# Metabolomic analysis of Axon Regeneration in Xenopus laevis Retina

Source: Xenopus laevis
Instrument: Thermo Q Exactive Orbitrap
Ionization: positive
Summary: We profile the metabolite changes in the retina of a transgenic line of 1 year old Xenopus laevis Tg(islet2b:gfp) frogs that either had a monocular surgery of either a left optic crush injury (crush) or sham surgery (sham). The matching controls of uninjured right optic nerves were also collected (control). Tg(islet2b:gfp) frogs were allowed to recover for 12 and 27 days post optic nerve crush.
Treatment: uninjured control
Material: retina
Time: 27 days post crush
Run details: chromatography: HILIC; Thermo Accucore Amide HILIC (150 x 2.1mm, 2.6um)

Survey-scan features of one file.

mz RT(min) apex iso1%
734.5686 3.43 2.6e5 43
706.5363 3.43 1.1e5 49
105.0425 3.57 8.6e5 -
102.0915 3.57 8.1e5 -
248.2213 3.57 7.8e5 13
300.3252 3.57 7.3e5 20
146.1172 3.57 6.2e5 -
137.0455 3.57 6.1e5 -
113.1074 3.57 4.0e5 7
360.3613 3.57 3.7e5 25
167.1539 3.57 3.5e5 9
305.3023 3.57 3.1e5 11
195.1487 3.57 3.0e5 11
166.0720 3.57 3.0e5 -
314.3043 3.57 2.8e5 22
318.2913 3.57 2.8e5 18
271.2735 3.57 2.7e5 -
233.2006 3.57 2.5e5 13
200.1655 3.57 2.5e5 -
285.2892 3.57 2.5e5 -
88.1125 3.57 2.4e5 -
282.3148 3.57 2.4e5 21
105.1105 3.57 2.3e5 -
313.3203 3.57 2.2e5 18
182.1032 3.57 2.2e5 8
79.9902 3.57 2.2e5 -
348.2093 3.57 2.2e5 17
139.1227 3.57 2.1e5 -
263.0881 3.57 1.8e5 21
414.3354 3.57 1.7e5 -
346.3094 3.57 1.6e5 20
344.2268 3.57 1.5e5 12
155.1539 3.57 1.5e5 -
352.1814 3.57 1.5e5 24
316.3201 3.57 1.5e5 18
228.2680 3.57 1.5e5 16
155.1175 3.57 1.4e5 -
353.1442 3.57 1.4e5 30
194.1535 3.57 1.4e5 -
202.1796 3.57 1.3e5 -
342.3357 3.57 1.3e5 -
388.2528 3.57 1.3e5 -
337.2395 3.57 1.3e5 -
186.1484 3.57 1.3e5 -
87.1002 3.57 1.2e5 -
576.4089 3.57 1.2e5 -
532.3828 3.57 1.2e5 29
426.3563 3.57 1.2e5 -
118.0862 3.57 1.2e5 -
127.1228 3.57 1.1e5 -
87.0920 3.59 2.0e5 -
599.3796 3.61 1.2e5 34
146.1172 3.67 3.5e5 -
88.1125 3.67 3.2e5 -
79.9902 3.67 1.9e5 -
87.1002 3.67 1.9e5 -
167.1539 3.67 1.8e5 -
414.3354 3.67 1.6e5 -
210.1483 3.67 1.5e5 12
282.3148 3.67 1.4e5 -
126.1276 3.67 1.3e5 -
219.1486 3.67 1.3e5 13
342.3357 3.67 1.1e5 -
102.1279 3.74 6.8e5 -
102.1279 3.81 1.0e6 -
105.1105 3.83 1.3e5 -
86.0968 3.85 9.0e5 4
103.1313 3.85 1.7e5 -
184.0728 3.88 1.6e5 7
113.1073 3.92 4.5e5 -
82.0485 3.94 1.1e5 -
545.3413 4.01 5.1e5 -
197.1140 4.01 4.9e5 -
101.1156 4.01 4.1e5 -
84.0578 4.01 3.0e5 -
251.1606 4.01 1.3e5 -
105.0424 4.02 6.9e5 -
86.0968 4.04 8.7e5 -
414.3352 4.04 2.6e5 37
142.1416 4.04 1.1e5 -
570.3538 4.06 7.5e5 36
806.5670 4.06 4.8e5 -
184.0727 4.06 3.4e5 -
153.0596 4.06 3.1e5 -
502.2911 4.06 3.0e5 39
468.3069 4.06 2.8e5 32
546.3536 4.06 2.7e5 34
330.3184 4.06 2.5e5 -
193.0827 4.06 2.3e5 -
518.3226 4.06 2.1e5 36
508.3381 4.06 2.1e5 28
333.3333 4.06 1.6e5 -
528.3069 4.06 1.5e5 -
880.5092 4.06 1.4e5 -
835.6015 4.06 1.4e5 -
315.2632 4.06 1.3e5 -
492.3067 4.06 1.2e5 -
780.5513 4.06 1.1e5 -
74.0958 4.11 1.1e5 -
103.1312 4.13 9.2e5 3
